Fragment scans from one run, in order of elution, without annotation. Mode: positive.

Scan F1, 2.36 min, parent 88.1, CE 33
87.9   100
86.9   5

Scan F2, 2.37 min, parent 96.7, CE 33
96.9   100
95.9   73

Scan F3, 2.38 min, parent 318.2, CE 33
265.0   100
204.9   69
300.9   66
247.0   55
229.1   32
187.1   15
300.3   8
180.1   6
179.1   5
283.2   4
120.9   3

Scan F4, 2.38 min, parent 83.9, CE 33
84.0   100
83.0   2

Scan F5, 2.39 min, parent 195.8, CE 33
163.9   100
162.9   9
181.9   4
177.1   3
178.1   3

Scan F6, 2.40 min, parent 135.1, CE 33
88.9   100
134.9   27
117.1   13
73.0   9
106.9   2

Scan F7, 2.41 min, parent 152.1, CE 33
135.0   100
123.0   61
124.0   11
152.0   8
132.9   7
134.0   7
88.9   3

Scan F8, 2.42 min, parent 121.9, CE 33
104.9   100
121.9   40

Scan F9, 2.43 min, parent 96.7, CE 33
97.0   100
69.1   1

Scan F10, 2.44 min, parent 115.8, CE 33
83.8   100
116.0   76
97.0   13
98.0   3
69.9   3
88.0   3
69.1   2

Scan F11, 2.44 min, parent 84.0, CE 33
83.8   100
82.9   2

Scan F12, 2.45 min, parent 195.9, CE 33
163.9   100
176.9   20
163.2   13
181.7   6
178.0   5
179.0   2

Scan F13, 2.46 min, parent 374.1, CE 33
195.0   100
177.1   21
357.0   8
212.1   5
180.2   3

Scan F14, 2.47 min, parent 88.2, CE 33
88.0   100
87.0   5

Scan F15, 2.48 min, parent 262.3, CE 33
244.1   100
245.2   16

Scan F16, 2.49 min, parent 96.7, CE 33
96.9   100
95.9   87

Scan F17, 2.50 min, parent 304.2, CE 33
287.0   100
199.2   19
286.3   15
225.2   8
285.7   6

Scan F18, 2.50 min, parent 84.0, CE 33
84.1   100
83.4   9

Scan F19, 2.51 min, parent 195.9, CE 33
163.9   100
181.6   5
178.0   3
149.0   3
177.1   3

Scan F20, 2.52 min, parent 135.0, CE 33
89.0   100
135.0   31
106.9   3
117.0   2

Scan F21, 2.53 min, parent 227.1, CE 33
114.0   100

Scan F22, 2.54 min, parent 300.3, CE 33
283.1   100

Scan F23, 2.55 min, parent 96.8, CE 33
97.0   100
68.9   1

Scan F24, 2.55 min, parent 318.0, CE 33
138.9   100
300.9   39
299.6   5
180.1   5
300.3   5
120.9   3
156.1   2

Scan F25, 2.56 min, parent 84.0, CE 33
83.9   100

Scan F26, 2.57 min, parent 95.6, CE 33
95.9   100
94.9   53

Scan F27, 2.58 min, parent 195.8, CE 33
163.8   100
163.0   10
181.9   4
178.0   3
177.0   3
178.9   3

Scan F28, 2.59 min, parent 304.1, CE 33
286.8   100
199.0   16
286.0   3
285.4   2

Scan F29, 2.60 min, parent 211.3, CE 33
119.9   100
117.9   73
71.9   24
193.1   15
202.2   9
192.3   9
121.0   9
152.4   6
194.0   6
188.3   5
179.2   3
103.0   3
175.1   3
178.0   2

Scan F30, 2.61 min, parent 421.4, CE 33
322.2   100
304.2   31
287.3   24
323.2   17
404.3   9
386.4   7
305.3   6
288.3   4
387.4   3
257.2   3

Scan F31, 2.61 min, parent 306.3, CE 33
244.2   100
288.3   22
245.3   14
287.6   5
289.4   5

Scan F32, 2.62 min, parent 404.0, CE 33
225.0   100
207.1   25
180.1   4
386.7   3

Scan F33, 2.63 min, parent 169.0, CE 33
151.1   100
150.2   4

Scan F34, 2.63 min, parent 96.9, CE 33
96.8   100
68.9   1

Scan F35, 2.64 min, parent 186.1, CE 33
110.0   100
167.0   43
167.9   9
169.0   8
111.1   7
156.9   5
139.0   4

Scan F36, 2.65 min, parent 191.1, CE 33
173.1   100
172.4   34
161.1   15
174.0   12
163.1   5
162.2   5
155.1   4
114.7   3
191.3   3
144.1   3
156.1   3
170.1   3
117.7   3
122.9   2

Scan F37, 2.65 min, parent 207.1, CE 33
189.1   100
198.2   84
174.0   43
190.1   17
188.2   17
174.9   14
171.0   9
149.0   7
137.1   6
192.1   6
179.0   5
133.1   5
175.9   5
121.9   5

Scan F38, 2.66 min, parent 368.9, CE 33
185.1   100
110.0   5

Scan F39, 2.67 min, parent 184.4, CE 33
109.9   100
167.0   37
109.1   6
156.9   3
139.0   2

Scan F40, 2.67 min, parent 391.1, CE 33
207.1   100
206.3   13

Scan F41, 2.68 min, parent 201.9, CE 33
183.0   100
184.1   88
184.9   75
155.2   28
172.9   22
102.0   18
156.1   14
174.2   14
169.0   13
145.0   12
165.1   11
159.1   9
166.1   8
175.1   7

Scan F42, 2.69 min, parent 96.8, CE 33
96.9   100
95.9   87

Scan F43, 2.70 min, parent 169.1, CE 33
151.0   100
150.1   31
141.0   8
152.0   5

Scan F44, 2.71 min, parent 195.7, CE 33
163.9   100
163.2   17
181.8   6
177.1   5
178.0   5
179.0   2

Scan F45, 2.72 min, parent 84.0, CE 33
83.8   100
83.0   2

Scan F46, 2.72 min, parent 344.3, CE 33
327.4   100

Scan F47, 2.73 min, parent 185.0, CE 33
110.0   100
167.0   69
109.4   28
166.2   20
157.1   8
168.1   7
139.1   6
153.1   5
151.9   4
156.2   2
138.0   2
149.0   2

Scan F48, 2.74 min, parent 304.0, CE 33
286.9   100
199.1   20
286.2   16
269.2   5
285.1   4
271.2   4
110.9   2

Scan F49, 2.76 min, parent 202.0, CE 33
156.1   100
155.1   29
185.0   11
154.1   6
184.0   4

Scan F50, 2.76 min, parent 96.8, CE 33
97.0   100
96.1   49

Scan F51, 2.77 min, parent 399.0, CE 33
199.9   100
154.1   14

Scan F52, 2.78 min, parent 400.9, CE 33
200.1   100
201.1   76
202.1   20
288.3   12
154.0   10
270.3   6
253.3   5
155.1   5
156.0   3
366.4   2
384.5   2
383.3   2

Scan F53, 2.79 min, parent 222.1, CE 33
204.2   100
203.3   24
205.0   16
84.0   13
177.0   13
190.0   7
178.1   7
207.1   6
163.1   6
194.0   5
189.1   5
175.1   5
165.2   4
193.1   4

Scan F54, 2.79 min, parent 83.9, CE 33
83.8   100
82.8   1

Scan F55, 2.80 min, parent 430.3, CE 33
216.1   100
267.2   25
217.1   8
159.1   7
298.3   4
268.1   3
242.2   3

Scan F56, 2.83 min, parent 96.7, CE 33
97.0   100
69.0   1

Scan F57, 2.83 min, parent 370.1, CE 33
335.2   100
353.0   8
177.1   3

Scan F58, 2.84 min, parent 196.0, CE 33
163.9   100
163.0   8
181.7   5
177.1   3
178.1   2

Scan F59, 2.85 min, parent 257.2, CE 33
128.9   100
84.0   63
239.1   41
238.1   37
225.1   14
240.1   10
224.1   5
88.0   5
130.0   5
220.4   4
228.2   4
210.0   4
102.1   3
109.9   3

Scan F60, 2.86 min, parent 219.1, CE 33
202.1   100
203.1   4

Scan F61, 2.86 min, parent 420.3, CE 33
294.9   100
259.1   43
277.1   14
253.0   14
217.0   14
145.1   11
271.2   11
205.1   11
241.1   10
270.6   9
163.0   9
187.1   6
223.0   5
288.0   5

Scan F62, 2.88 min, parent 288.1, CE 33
271.0   100
253.0   78
235.1   17
252.3   17
270.3   15
216.9   11
160.9   9
180.1   8
171.1   2

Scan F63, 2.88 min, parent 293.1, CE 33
275.1   100
233.7   84
283.1   78
143.9   71
269.4   65
215.3   64
249.3   57
261.0   49
207.1   41
259.5   40
185.0   39
239.0   35
271.0   33
248.2   32

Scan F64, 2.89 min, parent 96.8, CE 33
96.9   100
95.9   78

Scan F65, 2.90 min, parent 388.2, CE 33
371.2   100

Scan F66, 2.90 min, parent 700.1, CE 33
234.9   100
341.2   78
323.2   17
520.5   14
291.2   10
358.9   10
205.0   8
271.3   6
358.0   4
519.1   3
263.3   2

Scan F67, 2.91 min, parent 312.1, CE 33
295.0   100
163.0   8

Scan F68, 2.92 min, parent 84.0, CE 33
83.8   100
55.0   1

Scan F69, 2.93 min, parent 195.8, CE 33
164.1   100
163.5   40
181.7   7
177.1   6
178.0   3
179.0   2

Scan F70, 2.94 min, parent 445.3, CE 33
383.4   100
343.2   76
427.3   58
301.2   53
315.1   32
384.5   22
385.3   19
428.5   14
344.3   9
386.4   7
302.3   6
429.3   6
365.3   5
283.2   4

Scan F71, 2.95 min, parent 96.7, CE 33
95.9   100
96.8   94

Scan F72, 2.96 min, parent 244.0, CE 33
197.9   100
226.9   9

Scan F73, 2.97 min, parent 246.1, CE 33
200.0   100
199.3   19
229.0   12
201.0   7
198.2   3

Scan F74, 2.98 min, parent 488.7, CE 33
243.9   100
246.0   36
245.0   28
198.0   18
200.0   7
199.1   4

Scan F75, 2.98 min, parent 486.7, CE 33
244.1   100
198.0   21
246.2   2

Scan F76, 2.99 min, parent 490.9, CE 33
246.0   100
244.0   36
247.1   34
245.2   32
200.1   19
317.3   10
198.0   8
199.0   6
163.0   5
211.2   4
201.0   4
473.4   4
471.4   3
342.0   2

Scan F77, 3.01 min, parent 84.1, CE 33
83.9   100

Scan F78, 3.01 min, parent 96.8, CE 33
95.9   100
96.9   94

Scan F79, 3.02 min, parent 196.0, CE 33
178.0   100
163.9   47
150.1   7
163.2   4

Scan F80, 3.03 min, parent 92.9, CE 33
92.8   100
60.9   19
62.8   3
79.0   2
63.9   1

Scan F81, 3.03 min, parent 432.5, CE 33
415.3   100
269.2   3
416.3   3
234.1   3
270.3   3
252.1   2

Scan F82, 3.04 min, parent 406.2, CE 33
209.1   100
227.1   38
244.0   10
245.0   8
389.1   6
167.1   5
374.3   5
151.0   4
173.2   2
191.1   2

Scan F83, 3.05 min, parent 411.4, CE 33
355.2   100
203.1   93
393.2   89
249.2   54
327.3   48
201.2   28
356.2   22
394.4   17
231.1   14
174.9   11
351.3   9
291.2   9
185.1   9
321.4   8

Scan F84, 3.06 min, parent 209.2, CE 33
167.0   100
151.1   89
191.1   23
109.0   8
133.0   8
134.1   7
173.1   7
168.1   6
82.9   6
190.3   4
149.1   4
123.1   3
153.1   3
125.1   3

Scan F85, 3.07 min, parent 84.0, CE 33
83.8   100
82.9   2

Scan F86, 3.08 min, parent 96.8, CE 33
95.9   100
96.9   98

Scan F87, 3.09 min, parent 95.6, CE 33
95.9   100
94.9   47

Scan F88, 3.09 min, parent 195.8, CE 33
163.9   100
162.9   9
181.7   6
177.0   4
178.0   4
179.0   2

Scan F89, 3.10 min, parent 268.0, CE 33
244.8   100
231.2   42
119.9   33
132.0   32
86.0   10
258.7   7
232.2   6
249.2   5
245.9   4
133.0   3
121.0   3
250.3   3

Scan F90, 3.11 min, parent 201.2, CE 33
184.2   100
183.0   5
153.9   3
71.8   3

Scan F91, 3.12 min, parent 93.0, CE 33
93.0   100
60.9   30
75.0   3
74.0   2
91.0   2
61.9   1

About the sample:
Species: Nicotiana tabacum
Method: LC-MS positive ion mode, Thermo LTQ
Material: leaf
Strain: White Burley
Title: M-CMV infected Nicotiana tabacum
Accession: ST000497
